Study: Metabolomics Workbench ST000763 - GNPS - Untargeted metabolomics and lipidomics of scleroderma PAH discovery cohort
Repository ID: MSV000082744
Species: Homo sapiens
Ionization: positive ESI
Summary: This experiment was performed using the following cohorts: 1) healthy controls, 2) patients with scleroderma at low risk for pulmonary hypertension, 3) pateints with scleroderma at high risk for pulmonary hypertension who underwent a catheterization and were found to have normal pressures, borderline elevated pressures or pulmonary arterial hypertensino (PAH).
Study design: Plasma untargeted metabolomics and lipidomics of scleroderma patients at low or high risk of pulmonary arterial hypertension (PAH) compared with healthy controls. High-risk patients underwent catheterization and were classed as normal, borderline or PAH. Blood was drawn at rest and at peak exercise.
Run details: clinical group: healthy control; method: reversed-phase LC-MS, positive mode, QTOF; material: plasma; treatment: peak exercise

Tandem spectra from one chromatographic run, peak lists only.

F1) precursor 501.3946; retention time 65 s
59.0640 <32>; 101.1156 <3>; 119.0845 <10>; 149.0963 <3>; 161.1263 <3>; 176.1482 <7>
222.1539 <6>; 235.1099 <10>; 235.1543 <12>; 256.1944 <6>; 329.2599 <14>; 357.2751 <7>
360.2581 <43>; 375.2996 <5>; 415.2161 <14>; 419.1729 <10>; 419.2003 <12>; 441.1866 <5>
456.2853 <8>; 465.3650 <20>; 483.2643 <11>; 483.2748 <8>; 483.3783 <25>; 501.3940 <100>

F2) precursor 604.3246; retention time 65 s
100.1139 <12>; 105.0742 <2>; 338.2193 <1>; 505.2133 <11>; 505.2628 <1>; 544.0917 <3>
544.1970 <2>; 544.2859 <3>; 569.4337 <2>; 604.3217 <100>

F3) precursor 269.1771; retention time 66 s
80.9747 <7>; 82.9782 <4>; 98.9851 <92>; 100.9895 <100>; 155.0444 <6>; 156.0522 <8>
157.0504 <21>; 212.1108 <11>; 213.1143 <23>; 269.1772 <55>

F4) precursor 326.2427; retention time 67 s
59.0621 <45>; 60.0664 <12>; 60.0843 <15>; 84.0825 <5>; 88.1155 <5>; 98.9851 <99>
155.0468 <45>; 165.0048 <6>; 211.1078 <54>; 266.1453 <11>; 267.1731 <100>; 309.1727 <5>
309.2169 <11>

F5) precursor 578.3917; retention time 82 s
184.0734 <11>; 502.3293 <7>; 520.3397 <100>; 578.3927 <14>

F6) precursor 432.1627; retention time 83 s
57.0722 <5>; 107.0849 <4>; 119.0861 <37>; 133.0966 <5>; 135.0801 <16>; 159.1203 <5>
223.0548 <10>; 224.0575 <5>; 243.0215 <5>; 252.1843 <6>; 272.2135 <5>; 280.1213 <5>
281.1349 <10>; 281.1489 <4>; 295.1234 <4>; 336.1736 <8>; 375.1179 <11>; 376.0957 <5>
376.1176 <23>; 415.2135 <100>; 415.2986 <4>

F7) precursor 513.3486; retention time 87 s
119.0884 <1>; 177.1258 <2>; 273.1808 <2>; 327.1981 <2>; 328.2083 <2>; 333.1954 <3>
349.1999 <7>; 371.2201 <3>; 409.1300 <2>; 432.3917 <2>; 442.3842 <5>; 453.1576 <32>
454.2435 <2>; 460.3917 <3>; 478.3931 <3>; 495.3345 <3>; 496.4066 <12>; 513.3524 <100>

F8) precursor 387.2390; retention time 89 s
173.1302 <7>; 267.1616 <100>; 327.0740 <15>; 327.1829 <14>; 327.2177 <6>; 387.2347 <5>

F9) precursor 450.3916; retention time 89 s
83.0873 <8>; 85.0300 <13>; 100.1140 <61>; 107.0881 <5>; 144.0972 <5>; 149.1292 <7>
173.1297 <6>; 321.2029 <11>; 349.1764 <8>; 351.1935 <28>; 390.1851 <21>; 408.2577 <6>
415.2313 <6>; 415.3216 <46>; 432.3586 <12>; 433.1548 <100>; 433.1761 <15>; 433.1949 <12>
433.2175 <9>; 433.3350 <9>; 433.3600 <12>

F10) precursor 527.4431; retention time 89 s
59.0638 <24>; 100.1118 <1>; 104.1087 <1>; 163.1140 <1>; 184.0701 <2>; 364.2796 <1>
455.1868 <1>; 467.1299 <1>; 467.1971 <2>; 491.4457 <1>; 502.3430 <2>; 510.2974 <2>
519.3430 <1>; 527.4412 <100>

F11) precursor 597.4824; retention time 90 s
59.0639 <14>; 104.1083 <6>; 184.0725 <13>; 478.3290 <4>; 480.3321 <4>; 496.3399 <54>
497.3429 <37>; 498.3448 <85>; 535.2905 <11>; 597.4825 <100>

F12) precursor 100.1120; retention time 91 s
55.0579 <100>; 83.0879 <74>; 100.1145 <65>

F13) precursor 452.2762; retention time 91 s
55.0559 <4>; 83.0875 <7>; 100.1131 <100>; 157.1068 <7>; 279.2350 <12>; 305.2464 <5>
308.1841 <4>; 353.1925 <4>; 369.1491 <13>; 389.3447 <24>; 399.3252 <22>; 417.3318 <21>
417.3508 <6>; 435.3559 <13>; 452.2799 <100>

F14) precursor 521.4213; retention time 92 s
104.1058 <8>; 105.1100 <3>; 124.9982 <2>; 166.0607 <2>; 179.1394 <2>; 184.0725 <47>
185.0763 <13>; 205.1557 <2>; 337.2733 <2>; 357.3501 <2>; 375.3600 <3>; 379.2823 <3>
391.3605 <7>; 393.3655 <3>; 405.3782 <4>; 457.3998 <4>; 461.2396 <2>; 461.2607 <4>
461.2899 <3>; 462.2559 <11>; 465.1857 <5>; 467.3872 <10>; 485.3980 <7>; 503.3306 <19>
503.4104 <27>; 504.2414 <9>; 519.6733 <2>; 519.7103 <2>; 519.7570 <3>; 521.4210 <100>

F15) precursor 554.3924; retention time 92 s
184.0731 <14>; 478.3294 <7>; 496.3398 <100>; 554.3927 <13>

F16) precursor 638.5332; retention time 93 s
100.1127 <17>; 184.0735 <3>; 478.2668 <1>; 496.3377 <5>; 503.4111 <1>; 518.3079 <1>
521.4180 <3>; 534.2856 <8>; 539.4166 <2>; 539.4442 <1>; 578.2932 <1>; 578.3812 <3>
578.4107 <1>; 580.3621 <2>; 582.3665 <1>; 585.4437 <2>; 638.5329 <100>

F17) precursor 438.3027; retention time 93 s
83.0482 <3>; 83.0875 <7>; 100.1134 <51>; 149.1240 <2>; 175.1513 <2>; 221.1548 <3>
239.1495 <15>; 251.1993 <2>; 277.1959 <4>; 317.1918 <6>; 334.1796 <3>; 339.2053 <5>
359.2873 <3>; 361.3099 <13>; 375.3256 <3>; 378.1541 <3>; 385.3036 <14>; 385.3413 <4>
403.3170 <17>; 421.3368 <12>; 421.3615 <6>; 438.3055 <100>

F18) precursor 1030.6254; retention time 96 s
475.2214 <2>; 476.2206 <1>; 496.3353 <2>; 518.3209 <4>; 534.2939 <12>; 535.2979 <12>
1030.6267 <100>

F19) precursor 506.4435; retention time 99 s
83.0877 <1>; 100.1130 <23>; 191.0741 <1>; 239.1512 <2>; 364.2921 <2>; 365.2993 <3>
433.1606 <3>; 446.2001 <6>; 461.1874 <12>; 488.2919 <2>; 488.4241 <1>; 488.4335 <2>
489.2808 <2>; 489.3593 <1>; 489.3900 <1>; 506.4405 <100>

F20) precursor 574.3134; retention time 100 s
119.0858 <29>; 184.0692 <5>; 271.1355 <7>; 289.1460 <8>; 421.2023 <15>; 423.2190 <21>
539.2845 <9>; 557.2913 <100>; 574.3177 <64>

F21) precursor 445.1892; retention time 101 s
57.0753 <1>; 147.0236 <1>; 159.0819 <3>; 175.0515 <2>; 205.0378 <1>; 215.1440 <3>
223.0484 <9>; 241.0540 <2>; 243.1766 <4>; 257.0397 <4>; 271.2054 <1>; 279.1081 <1>
279.1234 <3>; 297.1197 <3>; 333.0641 <4>; 335.1784 <6>; 353.1890 <3>; 389.1306 <22>
445.1892 <100>

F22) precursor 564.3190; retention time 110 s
100.1122 <14>; 119.0846 <3>; 133.0627 <2>; 216.1768 <2>; 220.1239 <5>; 223.1500 <5>
235.1481 <40>; 237.1624 <8>; 279.1194 <2>; 281.1021 <2>; 299.1215 <2>; 313.1360 <7>
331.1459 <27>; 339.2482 <16>; 340.2539 <19>; 413.2038 <2>; 465.2189 <18>; 547.2650 <5>
547.4388 <2>; 564.3223 <100>

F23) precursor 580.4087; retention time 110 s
184.0718 <13>; 504.3457 <8>; 522.3544 <100>; 580.4038 <31>

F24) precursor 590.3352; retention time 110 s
100.1126 <6>; 183.0417 <6>; 229.0019 <21>; 379.1093 <6>; 435.1693 <100>; 491.2326 <26>
590.3339 <69>

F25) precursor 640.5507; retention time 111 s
83.0869 <1>; 100.1125 <20>; 281.2481 <2>; 317.2673 <2>; 356.2170 <1>; 559.4625 <1>
577.4791 <6>; 580.3981 <3>; 640.5505 <100>

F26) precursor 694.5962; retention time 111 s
100.1125 <12>; 101.1142 <1>; 104.1084 <1>; 184.0738 <2>; 449.3719 <1>; 515.4047 <2>
554.3109 <2>; 559.4913 <1>; 563.4459 <1>; 577.4777 <9>; 579.5385 <11>; 595.4592 <1>
595.4822 <1>; 616.4380 <1>; 634.4237 <1>; 634.4488 <3>; 636.3812 <2>; 636.4274 <2>
677.4699 <1>; 692.3723 <1>; 694.5952 <100>

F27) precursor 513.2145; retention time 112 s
457.1516 <100>; 513.2150 <41>

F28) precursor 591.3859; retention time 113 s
100.1123 <2>; 101.1063 <2>; 183.0403 <3>; 229.0018 <7>; 379.1101 <2>; 380.1107 <1>
418.1590 <2>; 435.1676 <16>; 436.1726 <24>; 491.2443 <1>; 492.2288 <7>; 533.3364 <3>
591.3821 <100>

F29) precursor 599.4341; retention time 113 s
59.0631 <5>; 319.1944 <100>; 599.4339 <68>

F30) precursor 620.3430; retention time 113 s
100.1121 <8>; 184.0745 <7>; 213.0519 <9>; 259.0122 <17>; 409.1183 <5>; 465.1789 <89>
521.2448 <18>; 521.4213 <5>; 561.2943 <4>; 620.3436 <100>
